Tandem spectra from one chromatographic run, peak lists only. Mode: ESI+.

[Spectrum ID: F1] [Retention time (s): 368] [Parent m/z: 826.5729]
184.0743/601;269.2069/94;272.9903/73
340.3296/235;378.9138/78;437.2681/94
451.1018/81;460.8633/73;548.5388/88
566.5496/999;567.5502/387;630.9889/78
642.5786/133;767.5618/115

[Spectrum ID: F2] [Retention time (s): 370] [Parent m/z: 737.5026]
86.0631/97;86.0869/111;158.9627/230
184.0749/999;216.9272/95;226.9556/204
262.9227/144;330.9212/121;437.1939/99
486.8078/95;496.9964/107;572.0777/97
735.5754/322;737.4996/492

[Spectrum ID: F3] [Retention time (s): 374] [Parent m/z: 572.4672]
90.9780/213;159.1391/90;174.9554/102
201.0549/81;238.9494/153;242.8808/90
246.0836/97;287.9035/81;319.0801/88
322.8399/134;385.9278/79;489.2061/130
568.1960/88;572.4606/999

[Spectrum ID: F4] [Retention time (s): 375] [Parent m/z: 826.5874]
184.0729/330;226.9532/65;322.3115/77
340.3247/102;459.3447/62;548.5432/60
566.5516/999;567.5556/411;568.5532/123
613.1423/58;642.5649/141;643.5842/75
766.5811/187;767.5800/119

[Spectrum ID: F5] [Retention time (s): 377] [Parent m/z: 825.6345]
184.0763/242;301.2957/65;340.3225/145
352.9023/67;566.4974/96;566.5544/999
567.5603/559;568.5587/109;622.9882/75
642.5843/385;643.5696/79;643.5970/83
766.5657/199;767.5735/101

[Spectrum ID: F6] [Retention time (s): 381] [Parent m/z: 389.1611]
183.0050/133;211.0274/587;223.1104/181
229.0338/371;230.0378/271;247.0468/999
248.0484/193;249.0468/193;269.0437/141
287.0552/183;305.0639/271;323.0707/156
324.0929/211;326.0517/128

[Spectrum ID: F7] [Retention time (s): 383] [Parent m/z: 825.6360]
184.0748/422;322.3127/39;340.3166/63
366.1342/54;548.5337/86;549.5422/38
566.5464/999;567.5572/281;568.4667/37
568.5666/60;642.5898/56;766.5704/138
767.5729/125;768.5889/38

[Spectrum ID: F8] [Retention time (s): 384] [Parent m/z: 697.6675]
186.0779/91;186.9630/115;215.0821/113
226.9519/367;267.2865/93;288.9173/97
326.9955/108;352.9164/168;360.3256/999
361.3291/115;365.1317/166;368.3773/99
588.3956/102;695.9651/99

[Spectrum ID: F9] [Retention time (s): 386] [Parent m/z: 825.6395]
86.0998/50;184.0758/436;204.0872/48
420.8969/44;566.5522/999;567.5543/368
567.6183/41;568.5694/58;642.5842/103
756.5521/50;766.5807/210;767.5681/100
822.6268/38;825.6450/232

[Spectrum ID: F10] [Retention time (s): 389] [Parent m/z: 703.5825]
86.0969/90;124.9999/30;176.9722/33
184.0745/999;185.0756/136;186.0804/41
199.1783/49;226.9494/123;227.9570/29
241.1174/38;250.2591/30;308.1473/31
327.1888/32;365.1321/43

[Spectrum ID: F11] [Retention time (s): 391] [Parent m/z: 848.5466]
184.0750/999;186.0755/178;203.0560/181
204.0852/133;243.2118/113;283.0207/238
362.3069/373;566.5636/156;588.5345/654
589.5397/341;668.5743/144;792.6085/133
794.6927/129;809.0035/109

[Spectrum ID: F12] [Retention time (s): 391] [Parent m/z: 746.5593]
126.0542/96;163.1575/130;184.0750/999
186.0774/205;200.9555/654;264.2742/235
284.8882/96;336.9281/241;353.8576/122
405.8595/100;548.5376/120;583.2664/120
605.5527/507;606.5319/144

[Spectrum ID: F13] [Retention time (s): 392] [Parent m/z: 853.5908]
186.0770/263;200.9536/185;242.8434/200
378.9184/580;381.0500/169;446.9057/205
454.1859/180;589.5461/362;668.5953/219
670.6055/164;792.5911/432;849.5781/159
851.7070/294;853.5875/999

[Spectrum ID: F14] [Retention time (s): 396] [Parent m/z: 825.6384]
86.0963/136;184.0744/999;185.0771/93
216.9270/55;340.3244/81;566.5501/925
567.5580/305;568.5701/60;642.5790/332
643.5854/84;756.5248/44;766.5697/418
767.5728/194;825.6483/191

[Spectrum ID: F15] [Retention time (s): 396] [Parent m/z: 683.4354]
91.9799/67;164.0100/76;226.9492/107
268.9490/58;281.3189/79;292.3004/78
304.0059/69;342.1914/58;363.2806/102
383.2305/61;391.2322/70;531.8919/75
539.5359/82;683.4351/999

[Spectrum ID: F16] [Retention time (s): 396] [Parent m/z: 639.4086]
123.1151/78;135.0055/66;216.1266/84
267.9968/90;283.2605/61;295.8672/78
396.8288/57;397.1820/147;459.2645/66
499.1921/60;505.2334/57;526.3245/73
636.8948/69;639.4038/999

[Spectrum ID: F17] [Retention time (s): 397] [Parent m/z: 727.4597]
80.9485/94;124.9979/111;146.9827/154
184.0767/999;238.9274/118;252.8723/133
253.8747/147;320.8694/196;542.4879/311
543.4968/223;666.4882/382;672.6263/90
685.4284/124;727.4567/759

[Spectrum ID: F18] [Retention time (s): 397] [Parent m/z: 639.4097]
128.9554/74;158.9696/103;205.1611/82
226.8873/123;226.9530/96;295.8719/105
304.9551/109;344.1953/96;347.1315/85
376.1614/96;426.7723/80;429.2922/109
568.3843/98;639.4026/999

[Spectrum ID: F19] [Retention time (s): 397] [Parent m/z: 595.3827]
113.0322/93;158.9647/185;184.8902/185
200.9543/240;203.8962/86;208.9372/119
282.2790/84;320.8783/107;343.8003/86
362.2347/88;409.0988/129;476.1562/86
552.5076/82;595.3800/999

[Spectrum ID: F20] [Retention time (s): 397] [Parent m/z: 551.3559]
109.1016/89;140.0668/84;175.1447/82
198.9936/103;216.1064/106;264.2697/737
265.2733/72;321.1342/105;345.1769/94
347.2453/105;349.1978/91;437.2522/117
534.5297/79;551.3556/999

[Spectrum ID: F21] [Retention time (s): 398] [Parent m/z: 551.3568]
89.0164/103;90.9784/136;128.9548/153
137.0828/93;184.8926/90;218.9210/105
264.2702/740;265.2703/88;278.2814/86
298.2437/103;298.3502/105;300.8020/103
356.0663/88;551.3563/999

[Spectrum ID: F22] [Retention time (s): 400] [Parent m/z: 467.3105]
125.0169/90;128.9548/153;133.0911/97
163.1098/95;212.2418/102;226.0309/80
262.9159/90;268.9489/114;285.8181/92
286.0432/75;304.0558/97;464.3095/153
465.4756/114;467.3084/999

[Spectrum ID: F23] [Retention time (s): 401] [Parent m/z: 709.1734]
184.0735/641;185.0768/104;198.9759/77
200.9521/133;226.9500/100;315.2025/66
336.9294/106;371.2528/58;533.1740/76
693.4163/77;707.0660/62;707.1648/999
707.5017/334;709.1697/468

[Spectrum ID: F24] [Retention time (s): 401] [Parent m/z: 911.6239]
90.9773/238;200.9523/266;226.9504/227
232.9041/123;430.9243/222;656.5972/125
657.6111/130;710.5265/119;780.5836/202
781.5895/191;825.6484/132;839.6423/121
840.6582/216;911.6273/999

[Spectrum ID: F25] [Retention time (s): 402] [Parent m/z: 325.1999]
75.0842/90;81.0701/100;107.0488/124
111.1132/92;184.9003/132;214.0862/127
266.0963/77;323.1776/132;323.2147/82
325.1998/999

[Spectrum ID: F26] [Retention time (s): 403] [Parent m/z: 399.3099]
83.0871/70;209.0743/51;225.0764/59
241.1030/54;259.2025/60;264.2665/75
266.9516/64;298.1540/82;354.9867/45
379.2094/37;397.1547/44;399.3083/999

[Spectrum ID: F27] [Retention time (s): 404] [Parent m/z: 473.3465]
87.0551/56;128.0636/36;188.1061/45
200.9523/167;201.9613/42;213.0592/67
218.1386/41;282.0817/37;293.0892/51
305.3015/49;372.0616/38;415.3076/44
431.2831/35;473.3437/999

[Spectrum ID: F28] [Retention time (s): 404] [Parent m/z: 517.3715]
90.9789/81;117.0724/111;128.9539/99
184.8939/186;198.9647/83;245.0836/79
252.8721/85;264.2713/345;283.2668/83
286.3101/87;415.3670/87;453.2567/91
515.3638/97;517.3685/999

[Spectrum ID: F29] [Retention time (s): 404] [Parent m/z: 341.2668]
77.0397/54;80.9499/124;85.0676/91
86.0587/63;95.0860/82;98.1058/116
122.1032/61;122.9724/54;123.1168/73
127.0962/66;142.1223/67;304.3059/55
322.2263/63;341.2674/999

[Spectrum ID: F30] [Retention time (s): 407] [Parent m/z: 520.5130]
82.0703/109;128.9555/74;181.0828/91
239.2384/79;240.2703/84;249.9188/89
264.2711/999;265.2778/350;282.2796/123
461.3040/93;502.4409/93;517.3342/107
517.3691/230;518.3389/79

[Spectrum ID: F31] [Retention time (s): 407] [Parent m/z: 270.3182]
102.1295/99;137.8871/35;147.0963/57
184.8891/37;186.1921/60;186.2254/190
187.2264/62;195.1081/53;229.1445/53
231.1277/49;255.2537/54;270.3156/999

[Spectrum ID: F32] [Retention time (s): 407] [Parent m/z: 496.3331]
83.0619/84;90.9808/256;125.0004/78
158.9653/890;184.0739/98;184.8858/76
211.2080/90;226.9535/529;359.2222/98
401.3072/111;448.3141/78;493.2219/135
494.5362/100;496.3349/999

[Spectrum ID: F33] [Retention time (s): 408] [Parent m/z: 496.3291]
80.9478/88;82.9982/94;90.9783/577
152.1190/85;158.9664/717;161.1346/96
173.1314/94;184.8898/129;226.9545/999
429.2737/112;437.1869/107;466.1051/88
493.1784/94;496.3326/391

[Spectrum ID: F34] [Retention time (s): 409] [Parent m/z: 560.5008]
80.9497/48;158.9617/68;184.0684/68
200.9542/117;218.9271/56;224.0691/79
227.9580/107;317.2138/51;493.2299/61
493.3194/58;505.7439/85;539.5221/75
558.5915/58;560.4969/999

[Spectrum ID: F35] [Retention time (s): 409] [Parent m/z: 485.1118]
114.0697/287;151.1523/177;158.9721/392
184.8902/210;225.0669/171;227.0385/149
256.2695/221;298.2732/193;330.1952/342
345.1378/232;349.1740/199;399.2997/155
437.2621/999;482.3564/210

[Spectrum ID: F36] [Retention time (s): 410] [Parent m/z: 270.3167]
102.1294/43;135.0055/53;167.0605/47
184.2104/41;184.8923/31;186.0904/41
186.2231/295;254.2465/28;256.2551/58
257.0882/28;270.3185/999

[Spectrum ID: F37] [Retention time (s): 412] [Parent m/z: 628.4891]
129.9538/60;203.1542/67;226.0536/55
253.9804/57;263.2485/70;264.2675/93
287.1589/66;291.2741/57;560.5029/999
561.5015/390;562.5096/123;607.5739/57
625.3120/123;626.4150/58

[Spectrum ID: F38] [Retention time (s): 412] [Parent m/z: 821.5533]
86.0988/35;104.1095/34;184.0751/999
185.0762/90;226.9523/28;566.5496/93
620.6031/27;638.5945/38;639.6006/27
642.5806/106;643.6024/30;766.5688/96
767.5723/54;821.5479/150

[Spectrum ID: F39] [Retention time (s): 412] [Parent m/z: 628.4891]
83.0623/106;90.9780/200;95.0852/60
158.9672/134;177.1277/60;226.9555/98
242.9420/63;248.0397/62;252.2775/99
264.2690/143;560.4991/999;561.5053/501
562.5065/163;626.3245/62

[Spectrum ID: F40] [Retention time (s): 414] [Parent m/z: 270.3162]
84.0936/31;95.0833/20;102.1342/33
118.9771/61;129.1061/35;181.1051/22
184.2045/94;186.1945/24;186.2218/255
187.2261/50;229.1113/40;231.1198/27
268.1716/23;270.3176/999

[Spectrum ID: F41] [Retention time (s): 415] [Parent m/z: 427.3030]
90.9777/999;122.0334/118;158.9648/839
185.8906/83;226.9484/332;242.8498/98
264.2715/83;291.1105/81;301.1456/96
303.9705/77;411.1741/69;412.1421/71
425.1970/71;427.3018/968

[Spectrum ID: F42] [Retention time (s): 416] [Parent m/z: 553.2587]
90.9760/93;93.0710/80;97.0997/73
140.0697/80;193.0477/75;200.9545/167
216.9238/245;333.1542/81;437.2687/121
519.3557/78;550.6273/490;551.3356/81
551.6281/124;553.2558/999

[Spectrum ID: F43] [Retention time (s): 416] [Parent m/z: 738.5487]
86.0969/42;104.1080/34;158.9655/73
184.0744/767;185.0782/118;186.0792/36
226.9510/96;558.4771/56;672.6293/77
673.6369/37;682.4850/77;735.4765/53
736.4872/44;738.5494/999

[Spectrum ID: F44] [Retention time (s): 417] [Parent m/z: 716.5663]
184.0753/999;185.0816/83;226.9536/216
252.2724/336;264.2699/924;265.2699/175
282.2790/102;310.9272/105;507.4902/105
518.4929/308;519.5065/99;536.5066/171
537.5078/112;574.5223/97

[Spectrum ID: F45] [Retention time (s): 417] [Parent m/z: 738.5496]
90.9764/37;184.0750/442;185.0796/54
200.9532/34;226.9539/47;264.9377/19
558.4631/23;558.5023/28;672.6257/37
673.4993/25;682.4858/37;684.5106/25
735.5408/33;738.5479/999

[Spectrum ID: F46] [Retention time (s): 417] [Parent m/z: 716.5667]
174.9546/57;184.0744/771;185.0754/53
242.9409/58;252.2704/245;264.2693/999
265.2728/242;310.9249/75;378.9148/86
506.4943/103;518.4929/160;519.4909/134
520.5089/98;536.5060/85

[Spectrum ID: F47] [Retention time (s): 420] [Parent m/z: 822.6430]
146.9829/96;184.0754/999;185.0800/137
186.0761/96;566.5516/254;567.5496/108
642.5848/308;643.5856/157;644.5930/75
697.4729/115;766.5718/511;767.5776/213
820.6241/58;822.6443/921

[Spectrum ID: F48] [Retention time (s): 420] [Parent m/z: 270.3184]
81.0663/29;85.1047/66;102.1302/52
139.0748/20;158.1909/23;184.2048/16
185.2097/20;186.2223/391;187.2271/28
197.0413/22;201.1537/13;268.2040/29
270.3162/999

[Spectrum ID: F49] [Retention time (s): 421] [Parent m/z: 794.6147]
146.9824/45;158.9617/40;184.0763/147
226.9519/109;252.8820/37;264.2733/66
321.8644/48;377.2486/36;388.8509/38
614.5630/41;725.5628/39;736.5494/43
737.5674/37;794.6108/999

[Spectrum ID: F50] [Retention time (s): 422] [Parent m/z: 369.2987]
119.0856/47;125.0017/63;164.9210/44
184.8921/126;199.1472/35;255.1265/33
264.2678/32;310.3207/33;326.3552/42
332.0977/29;354.0011/65;365.6960/25
367.1584/26;369.2997/999

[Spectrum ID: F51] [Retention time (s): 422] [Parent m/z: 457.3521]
128.9559/43;166.9309/24;184.8889/134
185.8939/39;206.8957/29;214.0248/34
248.9118/30;320.8577/29;381.2065/34
436.2495/28;437.1657/24;437.2195/32
455.2862/24;457.3503/999

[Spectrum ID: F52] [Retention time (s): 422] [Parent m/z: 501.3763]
90.9513/69;90.9770/825;91.9814/86
158.9661/999;184.8945/272;226.9529/604
240.2401/62;252.8821/83;302.1188/55
433.0092/49;454.2590/64;455.2714/56
499.3677/68;501.3788/764

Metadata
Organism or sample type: Cutibacterium acnes
Instrument: maXis
Extract: methanol
Time: 72 h anaerobic incubation
Material: bacterial culture
Strain: Propionibacterium acnes HL001PA1
Method: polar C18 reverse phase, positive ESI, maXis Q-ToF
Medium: fecal culture medium with bile salts
Project: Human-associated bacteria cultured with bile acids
